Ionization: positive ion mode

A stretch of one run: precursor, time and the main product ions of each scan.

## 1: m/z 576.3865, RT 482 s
85.1019 7 | 89.0603 37 | 124.0814 5 | 133.0861 36 | 155.0993 14 | 177.1117 36
188.1014 6 | 199.1237 14 | 210.1155 7 | 221.1391 17 | 232.1324 10 | 243.1522 8
254.1432 6 | 265.1649 6 | 439.2512 10 | 439.7542 5 | 565.3954 24 | 565.8983 22
566.3972 5 | 573.9062 27 | 574.4099 24 | 576.3845 999

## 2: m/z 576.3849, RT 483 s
89.0600 22 | 133.0853 25 | 144.0780 5 | 155.0978 6 | 166.0894 6 | 177.1118 16
188.1023 9 | 199.1265 6 | 210.1168 9 | 221.1400 6 | 232.1292 9 | 254.1418 8
439.2530 11 | 565.3939 23 | 565.8947 19 | 566.3978 9 | 573.9068 33 | 574.4094 29
576.3849 999

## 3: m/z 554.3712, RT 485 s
89.0602 28 | 133.0858 20 | 155.0976 9 | 166.0903 11 | 177.1116 14 | 188.1012 11
210.1138 9 | 221.1402 7 | 232.1307 12 | 254.1434 10 | 417.2389 14 | 417.7451 6
543.3823 26 | 543.8804 18 | 544.3804 6 | 551.8960 21 | 552.3928 20 | 554.3709 999

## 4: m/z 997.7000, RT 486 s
993.7454 22 | 994.7441 9 | 997.6997 999

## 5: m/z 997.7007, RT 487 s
993.7501 18 | 994.7518 7 | 997.7005 999

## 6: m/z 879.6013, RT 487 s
821.5944 91 | 822.5957 36 | 823.6032 12 | 824.5942 6 | 875.0848 17 | 875.5929 48
876.0924 29 | 876.6065 16 | 877.6288 5 | 879.6012 999

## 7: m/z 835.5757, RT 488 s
175.1313 6 | 777.5695 81 | 778.5744 34 | 779.5745 14 | 831.0647 5 | 831.5612 20
831.6115 15 | 832.0745 11 | 832.5676 6 | 832.6180 6 | 833.5789 6 | 835.5759 999

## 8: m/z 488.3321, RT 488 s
85.1013 5 | 89.0603 38 | 97.0999 7 | 133.0873 8 | 144.0751 10 | 155.1007 7
177.1105 20 | 188.0990 5 | 221.1371 6 | 232.1342 6 | 233.1144 11 | 254.1470 6
336.2578 7 | 351.2029 20 | 351.7039 9 | 362.2256 6 | 477.3405 15 | 477.8400 9
486.3529 5 | 488.3315 999

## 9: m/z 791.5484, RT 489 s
115.0765 6 | 117.0906 9 | 733.5440 87 | 734.5479 31 | 735.5494 6 | 787.6004 10
791.5494 999

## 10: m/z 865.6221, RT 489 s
861.6683 11 | 865.6224 999

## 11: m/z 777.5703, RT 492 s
773.6179 10 | 777.5706 999

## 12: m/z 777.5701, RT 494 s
773.6186 7 | 777.5699 999

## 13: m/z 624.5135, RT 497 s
89.0602 44 | 133.0859 56 | 540.0051 74 | 622.0284 999

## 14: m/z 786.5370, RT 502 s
87.0447 7 | 115.0770 6 | 117.0911 14 | 157.1213 7 | 175.1360 7 | 215.1495 5
233.1720 9 | 262.1962 5 | 273.1840 14 | 302.2080 6 | 302.7057 6 | 331.2246 7
389.2590 9 | 447.2924 12 | 503.3274 6 | 505.3336 9 | 563.3741 9 | 621.4223 10
679.4589 10 | 737.4992 10 | 783.0479 8 | 783.5613 8 | 784.0591 31 | 784.5649 32
786.5380 999

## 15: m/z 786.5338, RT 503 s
81.0295 5 | 87.0436 5 | 101.0987 5 | 115.0727 7 | 117.0905 16 | 157.1191 6
175.1331 13 | 186.1240 8 | 204.1533 6 | 233.1742 14 | 244.1648 7 | 273.1880 11
302.2045 11 | 313.1955 6 | 331.2301 6 | 331.7315 8 | 447.3035 6 | 505.3403 10
561.3608 5 | 563.3809 12 | 588.5345 6 | 619.4017 5 | 621.4162 8 | 679.4597 13
737.5027 7 | 775.5498 6 | 783.0386 7 | 783.5528 14 | 784.0615 32 | 784.5603 43
785.0193 11 | 786.5380 999

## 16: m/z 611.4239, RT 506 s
81.0303 14 | 99.0796 15 | 101.0952 8 | 108.0855 18 | 115.0742 20 | 115.1126 8
117.0906 35 | 137.1052 8 | 166.1285 7 | 173.1496 11 | 175.1339 14 | 214.1503 9
233.1812 7 | 243.1734 8 | 272.1969 8 | 291.2185 8 | 301.2119 7 | 423.3650 44
424.3742 14 | 447.2869 6 | 608.9458 11 | 609.3782 11 | 609.4493 17 | 611.4243 999

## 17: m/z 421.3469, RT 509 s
119.0837 49 | 120.0894 40 | 123.0803 37 | 129.0652 38 | 135.1148 47 | 143.0869 41
147.1195 52 | 157.1002 38 | 158.1074 36 | 171.1178 34 | 173.1336 233 | 174.1334 54
175.1080 69 | 175.1446 146 | 185.1342 51 | 187.1436 54 | 191.1801 84 | 199.1449 52
203.1770 39 | 207.1761 56 | 217.1579 833 | 218.1411 52 | 218.1637 82 | 225.1637 46
231.1733 39 | 255.2103 35 | 271.2032 36 | 281.2239 36 | 286.2411 45 | 327.2639 37
362.9908 36 | 403.3345 61 | 419.2775 37 | 419.3428 35 | 421.3493 999

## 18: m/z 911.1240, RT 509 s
99.0804 19 | 101.0976 16 | 108.0867 14 | 115.0747 23 | 117.0894 32 | 157.1217 11
159.1389 15 | 161.1206 10 | 166.1239 15 | 175.1320 42 | 185.1128 12 | 195.1228 10
204.1534 9 | 215.1422 13 | 233.1742 34 | 234.1758 10 | 262.1954 10 | 291.2159 28
349.2543 30 | 407.2965 19 | 433.2737 13 | 436.3351 10 | 447.2935 12 | 465.3410 11
485.3354 10 | 737.5010 9 | 811.5067 9 | 823.5461 10 | 838.0799 11 | 907.6607 66
908.1425 44 | 908.6532 69 | 909.1470 33 | 909.2072 14 | 909.6144 89 | 911.1192 999

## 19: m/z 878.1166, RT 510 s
99.0806 777 | 101.0962 558 | 115.0743 435 | 117.0906 633 | 157.1221 721 | 175.1288 684
186.1232 513 | 201.1286 390 | 208.1342 318 | 215.1453 414 | 233.1783 302 | 244.1647 686
266.1770 320 | 273.1868 579 | 295.2016 334 | 302.2082 577 | 389.2561 353 | 419.2538 358
447.2928 724 | 505.3355 446 | 535.3370 419 | 549.3613 497 | 563.3818 377 | 593.3880 422
607.4077 494 | 621.4142 791 | 665.4479 433 | 679.4561 366 | 723.4942 358 | 767.5137 548
825.5550 366 | 873.5815 323 | 874.0804 855 | 874.5861 999 | 875.0859 502 | 875.5960 371

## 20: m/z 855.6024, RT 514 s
81.0313 597 | 99.0801 698 | 101.0957 451 | 115.0753 462 | 117.0910 999 | 157.1205 561
161.1178 351 | 175.1310 736 | 186.1237 864 | 215.1455 519 | 233.1757 533 | 235.1595 337
237.1571 444 | 244.1657 747 | 266.1794 849 | 273.1835 629 | 302.2057 726 | 375.2339 500
389.2558 658 | 445.2787 419 | 447.2989 537 | 505.3379 874 | 549.3636 387 | 563.3765 988
607.3996 533 | 621.4195 895 | 622.4235 390 | 679.4611 493 | 723.4797 679 | 737.4999 671
781.5254 483 | 795.5474 559 | 839.5698 425 | 851.5667 973 | 852.0724 518 | 852.5660 569

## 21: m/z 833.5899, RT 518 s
81.0312 180 | 87.0452 215 | 99.0810 464 | 101.0955 392 | 115.0744 233 | 117.0911 724
157.1038 223 | 157.1202 273 | 175.1322 545 | 186.1236 742 | 206.1407 167 | 215.1447 829
233.1745 388 | 244.1650 999 | 273.1865 849 | 291.2170 194 | 302.2075 728 | 302.7077 268
331.2281 596 | 331.7312 230 | 360.2484 308 | 389.2552 347 | 418.2920 199 | 445.2752 169
447.2915 569 | 448.2972 184 | 503.3215 173 | 505.3354 491 | 563.3796 538 | 619.4005 171
621.4188 483 | 679.4603 490 | 680.4617 179 | 737.5027 381 | 738.5076 184 | 795.5488 304

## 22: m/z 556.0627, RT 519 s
79.0640 119 | 81.0327 157 | 87.0432 428 | 99.0810 151 | 108.0857 999 | 115.0735 213
117.0901 762 | 137.1057 582 | 157.1045 193 | 157.1230 334 | 166.1273 521 | 175.1325 575
176.7898 161 | 177.1158 86 | 186.1241 302 | 195.1479 505 | 195.8043 345 | 196.1368 168
204.1570 81 | 206.1440 108 | 215.1485 389 | 224.1698 80 | 233.1758 354 | 234.8362 130
244.1643 222 | 264.1825 143 | 273.1844 188 | 302.2064 116 | 331.2064 137 | 331.2271 89
389.2480 246 | 390.2547 107 | 445.2786 108 | 447.2969 342 | 448.2934 112 | 505.3326 293

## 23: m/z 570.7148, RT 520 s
81.0322 21 | 87.0432 20 | 99.0841 17 | 108.0868 70 | 115.0752 30 | 117.0903 77
137.1067 30 | 143.0686 20 | 145.1035 18 | 175.1351 52 | 177.1249 17 | 186.1235 37
195.1497 39 | 195.8081 31 | 206.1413 22 | 208.1392 23 | 215.1497 21 | 224.1686 28
233.1726 25 | 244.1667 38 | 255.1593 20 | 313.2006 21 | 331.2034 22 | 383.3291 21
387.2368 20 | 389.2559 24 | 411.3633 29 | 429.2853 31 | 447.2908 22 | 491.3177 23
505.3406 33 | 567.4056 20 | 567.8915 18 | 570.7166 999

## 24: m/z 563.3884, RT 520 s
81.0306 260 | 87.0458 505 | 99.0814 483 | 108.0856 742 | 115.0746 500 | 117.0913 999
157.1038 404 | 157.1206 254 | 175.1325 528 | 186.1230 347 | 215.1441 262 | 233.1750 466
244.1629 341 | 247.8285 299 | 248.1637 395 | 273.1862 426 | 302.2067 339 | 313.1985 451
331.2097 322 | 351.2238 511 | 371.2449 404 | 380.2455 356 | 389.2516 531 | 409.2614 652
409.7765 370 | 429.2841 260 | 438.2922 666 | 438.7933 356 | 445.2861 387 | 447.2936 618
467.3033 466 | 487.3269 282 | 505.3277 596 | 525.3542 319 | 525.8628 313 | 561.3991 378

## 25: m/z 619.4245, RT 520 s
99.0797 73 | 108.0858 195 | 115.0760 72 | 117.0907 176 | 137.1067 95 | 166.1274 63
175.1322 120 | 186.1218 60 | 195.8041 60 | 215.1473 82 | 225.9301 71 | 227.9261 101
233.1735 103 | 243.9401 58 | 245.9355 147 | 247.9329 95 | 267.9394 92 | 269.9371 77
273.1887 69 | 274.9322 75 | 287.9439 56 | 289.9428 133 | 311.9479 60 | 329.9571 59
331.9521 155 | 349.9662 60 | 351.9602 70 | 393.9706 167 | 413.9784 122 | 415.9700 65
455.9862 99 | 475.9936 146 | 477.9880 218 | 540.0068 498 | 558.0154 219 | 619.4159 999

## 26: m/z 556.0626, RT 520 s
81.0308 229 | 87.0437 233 | 99.0789 249 | 101.0968 174 | 108.0853 999 | 115.0747 242
117.0902 927 | 118.0934 96 | 137.1065 548 | 157.1213 325 | 166.1270 416 | 173.1141 134
175.1308 471 | 177.1258 112 | 186.1227 239 | 195.1482 232 | 195.8040 335 | 196.1426 91
204.1491 132 | 206.1415 122 | 215.1432 191 | 224.1734 229 | 233.1767 426 | 234.8323 144
235.1650 96 | 244.1682 207 | 273.1851 243 | 291.2171 99 | 367.2719 96 | 389.2484 236
445.2746 114 | 447.2909 517 | 448.2989 157 | 503.3149 145 | 505.3324 279 | 506.3242 108

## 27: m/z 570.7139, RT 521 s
79.0659 12 | 99.0795 28 | 101.0955 15 | 108.0847 52 | 115.0722 25 | 117.0916 65
157.1047 19 | 157.1205 15 | 175.1321 35 | 186.1206 23 | 215.1411 13 | 244.1637 14
244.1898 11 | 273.1902 19 | 329.1944 12 | 331.2101 12 | 332.6526 11 | 389.2508 16
390.2625 18 | 411.3586 13 | 437.2763 14 | 445.2758 19 | 447.2870 22 | 448.3010 13
506.3424 15 | 552.5046 12 | 563.3871 17 | 568.4469 17 | 570.7161 999

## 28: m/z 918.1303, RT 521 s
81.0317 10 | 87.0442 14 | 99.0796 20 | 101.0973 18 | 108.0853 14 | 117.0897 30
157.1218 15 | 166.1297 8 | 175.1345 25 | 204.1516 12 | 224.1631 9 | 233.1744 32
262.1928 14 | 291.2140 15 | 291.7275 8 | 302.2113 10 | 505.3340 7 | 563.3768 14
564.3857 9 | 621.4171 11 | 665.4427 13 | 835.5885 8 | 843.5720 17 | 844.5828 29
845.0823 21 | 845.5740 18 | 911.6287 8 | 913.6392 9 | 914.6181 10 | 915.1373 35
915.6519 57 | 916.0972 12 | 916.1735 18 | 916.5275 12 | 916.6185 118 | 918.1281 999

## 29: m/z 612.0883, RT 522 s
81.0320 586 | 99.0795 775 | 108.0860 581 | 115.0747 435 | 117.0907 999 | 137.1063 411
157.1194 383 | 166.1265 338 | 175.1330 682 | 186.1205 475 | 215.1415 279 | 227.8110 229
229.1516 236 | 233.1751 373 | 238.8240 286 | 243.1572 286 | 244.1650 345 | 247.8271 361
248.1632 234 | 267.1759 269 | 273.1915 250 | 277.1863 210 | 342.2142 241 | 361.2210 210
389.2504 298 | 419.2585 220 | 424.2689 376 | 424.7681 290 | 447.2951 288 | 453.2961 272
477.3071 267 | 482.8164 220 | 505.3384 234 | 609.3987 312 | 609.7233 376 | 610.0688 262

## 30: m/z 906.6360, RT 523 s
87.0432 350 | 99.0799 403 | 101.0966 596 | 115.0761 539 | 117.0917 999 | 157.1208 520
172.1072 306 | 175.1330 671 | 186.1228 848 | 215.1499 635 | 233.1730 445 | 259.1737 335
264.1817 306 | 273.1888 591 | 302.2054 355 | 331.2260 384 | 360.2518 462 | 375.2355 292
389.2510 544 | 447.2921 430 | 477.2968 333 | 505.3337 700 | 535.3420 389 | 593.3865 471
607.4161 326 | 621.4172 467 | 679.4627 428 | 709.4709 666 | 710.4751 365 | 767.5139 389
825.5464 408 | 883.5934 420 | 884.5981 306 | 902.6009 493 | 903.1007 391 | 903.6026 433
